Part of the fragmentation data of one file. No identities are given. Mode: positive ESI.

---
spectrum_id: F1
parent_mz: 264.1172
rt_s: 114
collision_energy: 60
mz: [117.0851, 75.0634, 99.0429, 98.0351, 116.0774, 148.0395, 58.0653]
abundance: [999, 61, 50, 34, 31, 20, 10]

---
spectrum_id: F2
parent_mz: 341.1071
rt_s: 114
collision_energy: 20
mz: [341.1073, 221.0649, 165.0162, 143.0318, 147.0056, 211.1445]
abundance: [999, 327, 45, 23, 10, 10]

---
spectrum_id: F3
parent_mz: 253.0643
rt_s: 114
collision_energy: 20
mz: [61.0400, 193.0955, 114.0656]
abundance: [999, 23, 16]

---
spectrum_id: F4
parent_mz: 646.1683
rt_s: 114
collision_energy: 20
mz: [443.0908, 402.1008, 267.0588, 226.0685, 646.1719]
abundance: [999, 562, 344, 125, 64]

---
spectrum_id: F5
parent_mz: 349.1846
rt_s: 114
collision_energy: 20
mz: [349.1835, 289.0959, 275.9915, 308.0112, 245.0434, 307.1065, 114.0663, 288.9785, 269.0506, 331.0703]
abundance: [999, 71, 36, 27, 25, 22, 14, 9, 6, 6]

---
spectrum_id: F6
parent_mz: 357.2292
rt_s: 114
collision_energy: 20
mz: [179.1182, 181.0474, 182.0815]
abundance: [999, 24, 24]

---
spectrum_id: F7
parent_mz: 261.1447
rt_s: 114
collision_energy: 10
mz: [261.1446, 216.0327]
abundance: [999, 19]

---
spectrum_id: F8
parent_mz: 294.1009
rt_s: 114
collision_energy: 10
mz: [294.1008, 276.1445, 235.0273]
abundance: [999, 50, 7]

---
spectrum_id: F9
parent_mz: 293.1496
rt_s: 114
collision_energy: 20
mz: [84.0803, 293.1496, 85.0836, 221.0106, 187.0275, 180.0876, 88.0388, 205.0380, 144.1015]
abundance: [999, 511, 27, 16, 14, 13, 10, 10, 10]

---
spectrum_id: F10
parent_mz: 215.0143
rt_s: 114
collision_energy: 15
mz: [215.0144, 72.0809, 61.0399]
abundance: [999, 236, 111]

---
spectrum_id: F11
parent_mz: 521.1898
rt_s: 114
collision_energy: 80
mz: [114.0663, 72.0444, 99.0428, 113.0583, 56.9648, 98.0349]
abundance: [999, 28, 22, 17, 13, 11]

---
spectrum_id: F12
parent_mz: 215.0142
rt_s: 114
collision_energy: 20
mz: [215.0144, 72.0809, 61.0399, 169.0094, 197.0041]
abundance: [999, 232, 95, 10, 5]

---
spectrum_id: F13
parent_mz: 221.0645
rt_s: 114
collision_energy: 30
mz: [132.9692, 89.9633, 116.9742, 149.9958, 131.9852, 175.0864, 221.0644, 150.9797, 130.9786, 56.9643, 114.9586, 160.9642, 138.0548, 84.0803, 204.1019, 87.0435, 90.9473, 126.0546, 158.0597, 134.9848, 175.9752, 60.0438, 84.0439, 133.1008, 148.0388, 133.9770, 84.9592, 159.0099]
abundance: [999, 682, 453, 280, 241, 215, 187, 172, 165, 141, 119, 118, 115, 113, 109, 106, 100, 99, 96, 93, 92, 92, 87, 85, 82, 80, 78, 78]

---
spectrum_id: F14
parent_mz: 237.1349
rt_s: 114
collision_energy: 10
mz: [237.1349, 209.1402, 166.0611]
abundance: [999, 11, 8]

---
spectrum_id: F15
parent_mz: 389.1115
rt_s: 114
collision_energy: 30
mz: [213.0791, 389.1114]
abundance: [999, 24]

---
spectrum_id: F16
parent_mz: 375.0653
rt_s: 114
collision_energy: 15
mz: [315.0329, 262.0174, 375.0652, 333.0434, 280.0281, 254.1141, 219.9955, 255.0659, 237.0550, 201.9855, 228.1348, 357.0827, 238.0058, 184.0396, 243.0919, 86.0966, 262.1041, 147.1130, 242.0887, 202.0502, 204.0984, 357.2141]
abundance: [999, 734, 268, 261, 189, 56, 40, 34, 27, 24, 23, 23, 20, 18, 17, 15, 14, 13, 12, 12, 12, 10]

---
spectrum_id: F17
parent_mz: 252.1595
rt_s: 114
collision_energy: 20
mz: [252.1592, 88.0384, 234.1487, 130.0492, 228.9690, 170.0443, 61.0386, 104.1062, 148.9764, 188.0551, 210.9582, 58.0641, 84.0435, 173.0440, 163.0054, 101.0224, 136.0611, 229.0131, 152.0334, 176.9917, 229.9274, 235.1520, 124.0220, 234.1122, 122.0261, 117.0174, 234.0759, 205.9269]
abundance: [999, 216, 180, 152, 67, 41, 39, 28, 26, 24, 20, 19, 17, 15, 15, 14, 13, 12, 12, 11, 11, 11, 11, 10, 10, 10, 10, 9]

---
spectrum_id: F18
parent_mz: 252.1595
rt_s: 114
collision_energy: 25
mz: [88.0384, 252.1587, 130.0492, 234.1487, 228.9690, 104.1062, 61.0387, 84.0435, 170.0444, 210.9582, 152.0336, 148.9765, 58.0641, 101.0224, 136.0611, 163.0052, 84.9587, 234.1120, 205.9268, 234.0759, 132.1009, 226.8932, 84.0797, 229.9272, 219.0279, 117.0173, 124.0218, 143.0331]
abundance: [999, 982, 487, 347, 322, 277, 161, 146, 123, 121, 105, 103, 94, 91, 89, 71, 67, 67, 56, 55, 52, 46, 45, 45, 43, 42, 41, 41]

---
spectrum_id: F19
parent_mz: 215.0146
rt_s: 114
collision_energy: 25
mz: [215.0145, 72.0809, 61.0400, 137.0699, 179.0800, 197.0906, 114.0656]
abundance: [999, 618, 181, 48, 22, 20, 9]

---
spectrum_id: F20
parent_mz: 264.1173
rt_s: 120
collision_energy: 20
mz: [117.0852, 130.0501, 58.0653]
abundance: [999, 26, 10]

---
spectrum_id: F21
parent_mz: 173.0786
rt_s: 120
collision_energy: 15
mz: [173.0787, 87.9686, 149.9615, 127.0868, 129.9903, 116.0708, 149.9406, 131.0859, 148.0009]
abundance: [999, 13, 10, 9, 7, 7, 6, 6, 5]

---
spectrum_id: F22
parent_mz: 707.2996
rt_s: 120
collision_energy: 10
mz: [707.2982, 221.0648, 383.1935, 199.0827, 608.2490, 356.1722, 548.9738, 532.3289, 560.1921, 88.0032, 203.1381, 113.0273, 472.3406, 222.0667, 118.0823, 239.9959, 125.9452, 177.9598, 102.0364, 57.9348, 120.1244]
abundance: [999, 350, 245, 111, 91, 77, 75, 73, 73, 69, 67, 66, 65, 63, 60, 42, 40, 40, 39, 39, 37]

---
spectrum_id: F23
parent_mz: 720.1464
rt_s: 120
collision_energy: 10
mz: [177.0388, 351.0555, 353.0711, 141.0177, 333.0448, 720.1465, 178.0421, 527.0888, 352.0588, 204.0863, 544.1144, 354.0741, 335.0607]
abundance: [999, 274, 200, 95, 84, 48, 31, 30, 20, 13, 13, 13, 13]

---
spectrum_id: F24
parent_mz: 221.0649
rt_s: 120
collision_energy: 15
mz: [221.0650, 193.0023, 149.9965, 178.9754, 160.9649, 174.9917, 203.1184, 179.0165, 175.9757, 132.9699, 179.0401, 165.0547, 175.0869, 189.9697, 131.9859, 190.9632, 150.9803]
abundance: [999, 119, 58, 51, 29, 20, 19, 16, 14, 14, 12, 8, 7, 7, 6, 5, 5]

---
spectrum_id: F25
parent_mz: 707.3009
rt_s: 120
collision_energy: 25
mz: [383.1930, 239.1031, 145.0974, 365.1827, 425.2037, 221.0645, 509.2257, 364.1511, 474.0452, 182.0813, 136.0481, 545.2458, 114.0663, 85.0283, 251.9829, 202.1186, 430.5171, 668.1855, 137.0595, 475.0297, 202.8167, 643.8312, 473.2046, 256.0255, 296.2322, 167.2090, 667.2594, 107.8612]
abundance: [999, 272, 175, 151, 127, 100, 83, 74, 51, 49, 48, 41, 39, 36, 33, 32, 31, 30, 30, 30, 30, 29, 29, 28, 28, 24, 18, 17]

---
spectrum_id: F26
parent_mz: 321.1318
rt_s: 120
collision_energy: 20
mz: [321.1316, 297.9641, 279.9912, 298.0021, 218.9912, 254.9584, 298.9622, 195.9702, 219.9890, 98.9843, 315.9745, 261.9806, 213.9807, 279.9537, 255.9553, 200.9804, 272.9688, 237.9993, 175.9854, 237.0022, 221.9531, 316.9734, 156.9908, 199.9968, 303.0278, 178.2251, 261.0036, 177.9611]
abundance: [999, 871, 739, 537, 475, 471, 469, 250, 230, 229, 165, 138, 121, 114, 110, 91, 80, 79, 76, 73, 68, 64, 63, 62, 60, 53, 53, 47]

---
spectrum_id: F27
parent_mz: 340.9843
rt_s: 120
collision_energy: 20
mz: [196.0006, 316.9730, 298.9624, 152.9947, 238.0000, 134.9841, 177.9899, 273.9671, 214.0111, 219.0054, 109.9889, 171.0053, 255.9563, 156.0771, 340.9844, 135.9681, 196.9845, 165.0163, 280.9521, 92.9623, 133.9861, 312.9780, 219.9892, 240.0265, 176.9922, 178.9738, 210.0163, 323.0383]
abundance: [999, 558, 479, 468, 256, 250, 232, 117, 81, 46, 45, 43, 34, 34, 34, 32, 29, 28, 27, 27, 25, 24, 20, 20, 19, 18, 17, 16]

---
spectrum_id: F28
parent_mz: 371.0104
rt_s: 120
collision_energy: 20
mz: [208.0144, 226.0248, 371.0109, 129.0551, 205.9984, 207.0166, 355.0707, 111.0442, 147.0651, 285.0100, 353.1718, 293.1506, 242.0155, 89.0596, 224.0096, 195.0766, 133.0859, 275.0009]
abundance: [999, 171, 154, 52, 46, 39, 24, 22, 21, 17, 17, 16, 16, 15, 15, 14, 13, 12]

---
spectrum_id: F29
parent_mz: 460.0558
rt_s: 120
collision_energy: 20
mz: [418.0343, 436.0452, 400.0237, 352.0238, 334.0135, 320.0667, 338.0775, 262.0117, 437.0056, 441.0502]
abundance: [999, 159, 93, 55, 26, 19, 18, 17, 12, 11]

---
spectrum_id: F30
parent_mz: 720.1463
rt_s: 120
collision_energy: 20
mz: [177.0386, 351.0552, 141.0174, 333.0447, 336.0660, 178.0419, 159.0281, 95.0120, 241.0336, 204.0860, 271.0443, 352.0588, 315.0348, 353.0711, 85.0275, 129.0174, 274.0915, 287.0389]
abundance: [999, 245, 179, 147, 78, 38, 35, 30, 30, 28, 26, 19, 15, 13, 12, 11, 11, 10]

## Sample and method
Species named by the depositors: Homo sapiens
Title: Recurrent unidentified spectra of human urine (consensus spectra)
